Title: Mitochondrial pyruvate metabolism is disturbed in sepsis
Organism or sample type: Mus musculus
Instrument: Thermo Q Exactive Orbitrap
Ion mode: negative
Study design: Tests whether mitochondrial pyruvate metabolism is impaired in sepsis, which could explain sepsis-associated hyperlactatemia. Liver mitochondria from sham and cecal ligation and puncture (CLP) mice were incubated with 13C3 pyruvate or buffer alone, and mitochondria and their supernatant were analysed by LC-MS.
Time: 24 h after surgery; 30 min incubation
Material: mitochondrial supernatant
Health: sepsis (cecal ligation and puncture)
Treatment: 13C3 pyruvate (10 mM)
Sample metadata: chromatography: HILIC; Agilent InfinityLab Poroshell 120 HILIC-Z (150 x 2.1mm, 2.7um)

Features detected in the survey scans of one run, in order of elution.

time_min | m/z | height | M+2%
12.42 | 230.103 | 5.1e5 | -
12.49 | 346.054 | 3.4e5 | -
12.50 | 112.040 | 5.2e5 | -
12.50 | 147.030 | 5.0e5 | -
12.50 | 211.058 | 3.6e5 | -
12.50 | 389.243 | 3.5e5 | -
12.50 | 212.056 | 5.2e5 | -
12.50 | 171.030 | 3.5e5 | -
12.52 | 214.071 | 4.6e5 | -
12.53 | 101.026 | 3.3e5 | -
12.56 | 100.934 | 8.0e6 | -
12.56 | 154.015 | 2.4e6 | -
12.57 | 189.077 | 1.7e6 | -
12.57 | 139.040 | 4.1e5 | -
12.60 | 174.908 | 3.6e5 | -
12.61 | 155.002 | 8.0e6 | -
12.62 | 147.030 | 5.8e5 | -
12.64 | 141.019 | 5.3e5 | -
12.67 | 100.934 | 7.7e6 | -
12.67 | 152.072 | 5.4e5 | -
12.68 | 113.024 | 4.9e6 | -
12.68 | 114.092 | 2.5e6 | -
12.68 | 157.051 | 9.4e5 | -
12.68 | 140.072 | 3.6e5 | -
12.69 | 155.002 | 8.3e6 | -
12.69 | 218.139 | 7.6e6 | -
12.69 | 139.040 | 4.2e5 | -
12.72 | 228.087 | 5.5e5 | -
12.74 | 210.077 | 6.5e5 | -
12.75 | 198.077 | 9.6e5 | -
12.75 | 139.040 | 4.1e5 | -
12.75 | 171.030 | 3.9e5 | -
12.76 | 147.030 | 6.7e5 | -
12.76 | 316.138 | 5.2e5 | -
12.76 | 155.002 | 8.2e6 | -
12.76 | 141.056 | 2.6e6 | -
12.82 | 115.004 | 1.3e6 | -
12.87 | 144.067 | 2.3e6 | -
12.89 | 83.050 | 3.4e5 | -
12.90 | 135.045 | 5.2e5 | -
12.90 | 139.040 | 4.9e5 | -
12.91 | 130.944 | 1.1e7 | -
12.91 | 155.002 | 8.6e6 | -
12.92 | 129.056 | 5.6e6 | -
12.92 | 169.048 | 3.8e6 | -
12.93 | 186.077 | 1.5e6 | -
12.95 | 230.175 | 9.0e5 | -
12.97 | 288.108 | 3.2e5 | -
12.98 | 302.159 | 9.8e5 | -
12.98 | 89.049 | 8.5e5 | -
12.98 | 147.030 | 8.2e5 | -
12.98 | 182.046 | 4.0e5 | -
13.01 | 139.040 | 5.6e5 | -
13.01 | 173.101 | 4.9e5 | -
13.02 | 155.002 | 8.5e6 | -
13.02 | 238.108 | 1.1e6 | -
13.03 | 88.048 | 7.8e6 | -
13.03 | 156.103 | 4.7e6 | -
13.03 | 94.981 | 3.1e6 | -
13.03 | 242.139 | 3.1e6 | -
13.03 | 169.017 | 1.5e6 | -
13.03 | 172.061 | 5.1e5 | -
13.03 | 183.033 | 4.4e5 | -
13.03 | 171.030 | 4.1e5 | -
13.04 | 226.108 | 1.4e6 | -
13.10 | 216.087 | 3.5e5 | -
13.12 | 171.030 | 3.3e5 | -
13.13 | 112.986 | 1.2e7 | -
13.13 | 125.061 | 1.4e6 | -
13.14 | 168.066 | 1.0e6 | -
13.14 | 139.040 | 4.1e5 | -
13.17 | 87.044 | 8.5e5 | -
13.18 | 147.030 | 1.4e6 | -
13.18 | 87.046 | 1.3e6 | -
13.26 | 171.066 | 2.7e6 | -
13.27 | 155.002 | 7.9e6 | -
13.27 | 194.118 | 3.3e5 | -
13.31 | 103.004 | 3.3e6 | -
13.31 | 147.030 | 2.0e6 | -
13.34 | 126.020 | 8.9e5 | -
13.36 | 139.040 | 3.8e5 | -
13.37 | 240.124 | 7.5e5 | -
13.38 | 150.056 | 1.3e6 | -
13.38 | 217.002 | 6.6e5 | -
13.39 | 578.330 | 5.5e5 | -
13.40 | 112.986 | 1.2e7 | -
13.40 | 97.066 | 5.9e5 | -
13.40 | 141.019 | 4.7e5 | -
13.40 | 423.098 | 4.1e5 | -
13.42 | 417.081 | 1.5e6 | -
13.43 | 401.116 | 2.5e6 | -
13.44 | 147.030 | 3.4e6 | -
13.44 | 189.064 | 1.1e6 | -
13.47 | 127.040 | 3.7e6 | -
13.50 | 258.206 | 4.4e5 | -
13.52 | 139.040 | 3.8e5 | -
13.53 | 155.002 | 8.3e6 | -
13.53 | 232.978 | 8.0e5 | -
13.53 | 212.910 | 7.5e5 | -
13.53 | 228.196 | 6.9e5 | -
13.53 | 230.139 | 4.7e5 | -
13.58 | 133.014 | 1.1e7 | -
13.58 | 240.087 | 3.8e5 | -
13.59 | 172.958 | 4.9e6 | -
13.59 | 87.046 | 2.1e6 | -
13.59 | 174.955 | 3.8e5 | -
13.60 | 155.002 | 8.1e6 | -
13.60 | 433.054 | 8.3e5 | -
13.60 | 251.055 | 6.2e5 | -
13.60 | 353.160 | 3.2e5 | -
13.63 | 199.022 | 3.9e5 | -
13.64 | 173.957 | 5.3e5 | -
13.64 | 139.040 | 3.3e5 | -
13.65 | 182.082 | 1.2e6 | -
13.66 | 147.030 | 7.3e6 | -
13.70 | 274.165 | 1.1e6 | -
13.71 | 143.071 | 4.8e6 | -
13.71 | 131.035 | 4.2e6 | -
13.71 | 139.040 | 3.8e5 | -
13.71 | 172.134 | 3.7e5 | -
13.73 | 115.919 | 6.7e5 | -
13.75 | 191.092 | 1.6e6 | -
13.75 | 113.022 | 1.3e6 | -
13.76 | 155.002 | 7.9e6 | -
13.76 | 108.996 | 1.6e6 | -
13.76 | 210.113 | 6.9e5 | -
13.76 | 99.006 | 6.1e5 | -
13.80 | 271.202 | 5.0e5 | -
13.84 | 179.035 | 5.1e5 | -
13.85 | 172.958 | 5.4e6 | -
13.85 | 161.082 | 1.6e6 | -
13.85 | 214.108 | 9.1e5 | -
13.85 | 130.023 | 4.0e5 | -
13.86 | 143.071 | 5.1e6 | -
13.86 | 186.973 | 1.4e6 | -
13.86 | 154.947 | 1.2e6 | -
13.86 | 199.007 | 3.9e5 | -
13.86 | 254.960 | 3.6e5 | -
13.90 | 129.056 | 4.5e6 | -
13.92 | 135.021 | 3.3e5 | -
13.93 | 166.051 | 5.9e5 | -
13.93 | 223.084 | 4.3e5 | -
13.94 | 141.019 | 4.3e5 | -
13.95 | 164.072 | 4.1e5 | -
13.96 | 158.082 | 3.6e6 | -
13.96 | 256.118 | 9.7e5 | -
13.96 | 312.144 | 4.5e5 | -
13.97 | 242.176 | 5.8e5 | -
13.97 | 210.040 | 5.1e5 | -
14.02 | 279.045 | 3.2e5 | -
14.03 | 252.123 | 8.2e5 | -
14.04 | 135.018 | 5.3e5 | -
14.05 | 144.075 | 4.0e5 | -
14.08 | 129.019 | 7.9e6 | -
14.08 | 214.181 | 7.8e6 | -
14.08 | 197.043 | 3.8e6 | -
14.08 | 254.103 | 3.2e6 | -
14.08 | 152.047 | 5.6e5 | -
14.08 | 253.069 | 5.0e5 | -
14.08 | 137.061 | 3.9e5 | -
14.08 | 149.034 | 3.2e5 | -
14.09 | 270.097 | 5.4e5 | -
14.09 | 263.212 | 3.8e5 | -
14.10 | 199.061 | 3.2e5 | -
14.11 | 148.033 | 1.6e6 | -
14.14 | 255.106 | 4.2e5 | -
14.18 | 341.242 | 1.5e6 | -
14.18 | 206.118 | 3.9e5 | -
14.21 | 182.118 | 6.5e5 | -
14.23 | 129.092 | 1.1e6 | -
14.24 | 131.035 | 6.9e6 | -
14.24 | 161.045 | 5.2e6 | -
14.24 | 85.066 | 4.8e5 | -
14.24 | 225.113 | 3.7e5 | -
14.27 | 286.165 | 8.3e5 | -
14.29 | 188.056 | 4.2e6 | -
14.29 | 149.009 | 6.2e5 | -
14.30 | 131.071 | 1.3e6 | -
14.30 | 130.087 | 7.1e5 | -
14.30 | 163.025 | 3.5e5 | -
14.35 | 98.956 | 3.7e5 | -
14.36 | 270.134 | 6.9e5 | -
14.36 | 216.909 | 3.9e5 | -
14.38 | 96.960 | 7.8e6 | -
14.38 | 260.149 | 6.3e5 | -
14.42 | 166.996 | 3.0e6 | -
14.42 | 118.999 | 8.8e5 | -
14.43 | 200.949 | 3.7e5 | -
14.44 | 244.939 | 9.1e5 | -
14.45 | 155.035 | 3.5e5 | -
14.46 | 227.017 | 4.5e5 | -
14.46 | 264.962 | 3.6e5 | -
14.47 | 248.998 | 3.6e5 | -
14.48 | 243.050 | 3.9e5 | -
14.50 | 299.920 | 4.2e5 | -
14.53 | 173.082 | 5.4e6 | -
14.55 | 276.964 | 3.9e5 | -
14.56 | 201.077 | 1.0e6 | 15
14.57 | 124.040 | 7.2e5 | -
14.64 | 141.056 | 2.8e6 | -
14.66 | 88.988 | 1.0e7 | -
14.69 | 191.020 | 6.4e5 | -
14.69 | 173.009 | 5.2e5 | -
14.69 | 155.035 | 3.4e5 | -
14.73 | 153.056 | 1.4e6 | -
14.73 | 188.913 | 4.4e5 | -
14.74 | 155.002 | 6.6e6 | -
14.74 | 226.144 | 3.3e6 | -
14.74 | 156.067 | 1.2e6 | -
14.74 | 236.129 | 3.6e5 | -
14.75 | 159.066 | 2.1e6 | -
14.75 | 89.991 | 3.2e5 | -
14.79 | 170.991 | 9.7e5 | -
14.80 | 113.061 | 1.3e6 | -
14.80 | 284.110 | 5.5e5 | -
14.81 | 200.129 | 2.0e6 | -
14.81 | 174.085 | 5.0e5 | -
14.82 | 145.051 | 4.6e6 | -
14.86 | 145.051 | 4.6e6 | -
14.86 | 227.148 | 4.8e5 | -
14.87 | 440.049 | 9.4e5 | 48
14.87 | 171.910 | 4.1e5 | -
14.87 | 225.160 | 3.2e5 | -
14.91 | 181.045 | 6.1e6 | -
14.91 | 97.029 | 2.5e6 | -
14.92 | 71.014 | 8.9e5 | -
14.93 | 225.059 | 3.6e5 | -
14.93 | 142.022 | 3.3e5 | -
14.95 | 158.893 | 3.9e5 | -
14.97 | 141.019 | 4.0e6 | -
14.99 | 112.085 | 7.1e5 | -
15.00 | 224.056 | 3.1e6 | -
15.00 | 134.025 | 4.0e5 | -
15.01 | 147.020 | 7.9e5 | -
15.01 | 237.074 | 5.1e5 | -
15.02 | 111.082 | 9.0e6 | -
15.04 | 250.108 | 3.8e5 | -
15.06 | 205.035 | 1.9e6 | -
15.06 | 167.035 | 4.1e5 | -
15.07 | 155.002 | 7.2e6 | -
15.07 | 173.909 | 3.3e5 | -
15.08 | 147.030 | 1.9e6 | -
15.11 | 145.087 | 1.2e7 | -
15.11 | 177.040 | 1.3e6 | -
15.11 | 171.030 | 3.2e5 | -
15.12 | 257.102 | 4.7e5 | -
15.12 | 227.090 | 4.3e5 | -
15.13 | 185.009 | 8.4e5 | -
15.21 | 147.030 | 1.8e6 | -
15.21 | 140.035 | 7.8e5 | -
15.21 | 244.155 | 6.3e5 | -
15.21 | 180.066 | 4.8e5 | -
15.21 | 144.045 | 3.7e5 | -
15.22 | 130.944 | 1.1e7 | -
15.22 | 208.134 | 2.8e6 | -
15.22 | 244.118 | 3.6e5 | -
15.25 | 228.123 | 2.6e6 | -
15.26 | 147.030 | 1.6e6 | -
15.28 | 240.160 | 8.5e5 | -
15.29 | 300.180 | 1.1e6 | -
15.29 | 286.238 | 6.8e5 | -
15.30 | 147.030 | 1.4e6 | -
15.30 | 209.137 | 4.0e5 | -
15.30 | 284.149 | 3.2e5 | -
15.32 | 254.139 | 3.9e5 | -
15.35 | 200.092 | 3.4e6 | -
15.36 | 147.030 | 1.5e6 | -
15.37 | 165.019 | 4.9e5 | -
15.42 | 130.944 | 1.0e7 | -
15.43 | 155.002 | 6.2e6 | -
15.43 | 146.090 | 9.2e5 | -
15.46 | 130.944 | 1.1e7 | -
15.47 | 145.087 | 1.1e7 | -
15.47 | 127.076 | 2.0e6 | -
15.47 | 147.030 | 1.4e6 | -
15.47 | 136.077 | 7.6e5 | -
15.47 | 229.127 | 3.1e5 | -
15.48 | 219.050 | 6.3e5 | -
15.50 | 125.061 | 3.4e6 | -
15.50 | 272.113 | 1.7e6 | -
15.50 | 182.988 | 3.4e5 | -
15.51 | 130.944 | 1.2e7 | -
15.56 | 156.103 | 6.4e6 | -
15.56 | 155.002 | 6.2e6 | -
15.56 | 170.119 | 2.8e6 | -
15.56 | 186.113 | 1.9e6 | -
15.56 | 185.082 | 8.8e5 | -
15.62 | 130.944 | 1.2e7 | -
15.64 | 99.045 | 1.8e6 | -
15.65 | 143.035 | 8.3e6 | -
15.66 | 280.158 | 9.4e5 | -
15.66 | 115.922 | 6.6e5 | -
15.68 | 239.079 | 3.3e5 | -
15.70 | 273.181 | 4.0e5 | -
15.72 | 130.944 | 1.2e7 | -
15.73 | 121.029 | 4.4e6 | -
15.73 | 269.121 | 3.6e6 | -
15.74 | 226.072 | 2.5e6 | -
15.80 | 161.009 | 3.8e5 | -
15.86 | 130.944 | 1.2e7 | -
15.86 | 173.009 | 3.2e6 | -
15.90 | 147.030 | 1.2e6 | -
15.99 | 101.061 | 7.6e5 | -
16.05 | 254.103 | 3.5e5 | -
16.06 | 141.017 | 1.2e7 | -
16.07 | 130.944 | 1.2e7 | -
16.07 | 147.030 | 1.1e6 | -
16.08 | 157.087 | 6.0e6 | -
16.08 | 159.103 | 5.3e6 | -
16.12 | 100.934 | 7.8e6 | -
16.13 | 352.156 | 2.4e6 | -
16.15 | 141.017 | 1.1e7 | -
16.17 | 159.103 | 9.3e6 | -
16.20 | 100.934 | 7.9e6 | -
16.20 | 147.030 | 1.3e6 | -
16.20 | 99.082 | 9.5e5 | -
16.21 | 172.098 | 9.3e6 | -
16.21 | 131.071 | 2.1e6 | -
16.23 | 100.934 | 7.3e6 | -
16.23 | 128.108 | 3.7e5 | -
16.25 | 270.134 | 2.9e6 | -
16.25 | 154.087 | 2.2e6 | -
16.29 | 175.061 | 4.4e6 | -
16.32 | 100.934 | 8.0e6 | -
16.32 | 181.009 | 4.3e5 | -
16.37 | 271.202 | 4.0e5 | -
16.41 | 175.061 | 8.7e6 | -
16.41 | 100.934 | 7.7e6 | -
16.44 | 198.113 | 1.6e6 | -
16.47 | 239.089 | 5.8e5 | -
16.47 | 271.137 | 4.0e5 | -
16.51 | 369.274 | 5.1e5 | -
16.52 | 141.017 | 1.1e7 | -
16.52 | 175.061 | 9.5e6 | -
16.52 | 100.934 | 8.2e6 | -
16.52 | 300.107 | 5.5e5 | -
16.53 | 156.103 | 6.0e6 | -
16.54 | 288.180 | 3.3e6 | -
16.54 | 147.030 | 1.1e6 | -
16.61 | 112.085 | 4.7e5 | -
16.62 | 141.017 | 1.2e7 | -
16.62 | 156.075 | 1.6e6 | -
16.66 | 191.019 | 6.4e6 | -
16.66 | 151.040 | 6.3e5 | -
16.67 | 224.129 | 3.2e6 | -
16.68 | 100.934 | 7.4e6 | -
16.68 | 260.105 | 4.1e5 | -
16.75 | 115.040 | 5.6e6 | -
16.75 | 241.105 | 7.4e5 | -
16.76 | 160.106 | 3.9e6 | -
16.76 | 226.072 | 4.6e5 | -
16.79 | 353.160 | 3.4e5 | -
16.83 | 258.134 | 2.0e6 | -
16.83 | 125.024 | 9.3e5 | -
16.83 | 160.033 | 6.7e5 | -
16.86 | 159.030 | 9.5e6 | -
16.86 | 97.029 | 1.2e6 | -
16.86 | 147.030 | 1.1e6 | -
16.87 | 141.017 | 1.0e7 | -
16.99 | 147.030 | 1.1e6 | -
17.02 | 147.030 | 9.1e5 | -
17.03 | 129.056 | 9.6e6 | -
17.09 | 147.030 | 9.9e5 | -
17.10 | 129.056 | 1.2e7 | -
17.10 | 141.017 | 1.1e7 | -
17.10 | 100.934 | 7.7e6 | -
17.11 | 170.082 | 6.9e6 | -
17.11 | 142.124 | 1.5e6 | -
17.12 | 284.113 | 8.1e5 | -
17.18 | 159.103 | 1.1e7 | -
17.18 | 129.056 | 1.1e7 | -
17.18 | 157.087 | 7.7e6 | -
17.24 | 100.934 | 7.1e6 | -
17.27 | 286.238 | 4.2e5 | -
17.33 | 100.934 | 7.5e6 | -
17.33 | 170.082 | 8.7e6 | -
17.33 | 144.067 | 6.2e6 | -
17.33 | 147.030 | 1.1e6 | -
17.33 | 226.069 | 7.6e5 | -
17.33 | 116.072 | 3.4e5 | -
17.36 | 130.944 | 1.1e7 | -
17.38 | 171.086 | 6.9e5 | -
17.40 | 141.017 | 1.2e7 | -
17.43 | 286.128 | 1.2e6 | -
17.48 | 145.087 | 1.1e7 | -
17.54 | 282.097 | 7.7e5 | -
17.56 | 130.944 | 1.2e7 | -
17.56 | 100.934 | 7.4e6 | -
17.59 | 175.097 | 5.6e6 | -
17.59 | 146.090 | 8.3e5 | -
17.62 | 170.082 | 6.4e6 | -
17.68 | 129.056 | 9.6e6 | -
17.68 | 147.030 | 1.0e6 | -
17.69 | 187.097 | 4.4e6 | -
17.71 | 165.019 | 2.2e6 | -
17.72 | 188.101 | 4.1e5 | -
17.73 | 167.035 | 1.2e6 | -
17.74 | 129.056 | 1.1e7 | -
17.76 | 175.097 | 6.8e6 | -
17.76 | 286.165 | 2.4e6 | -
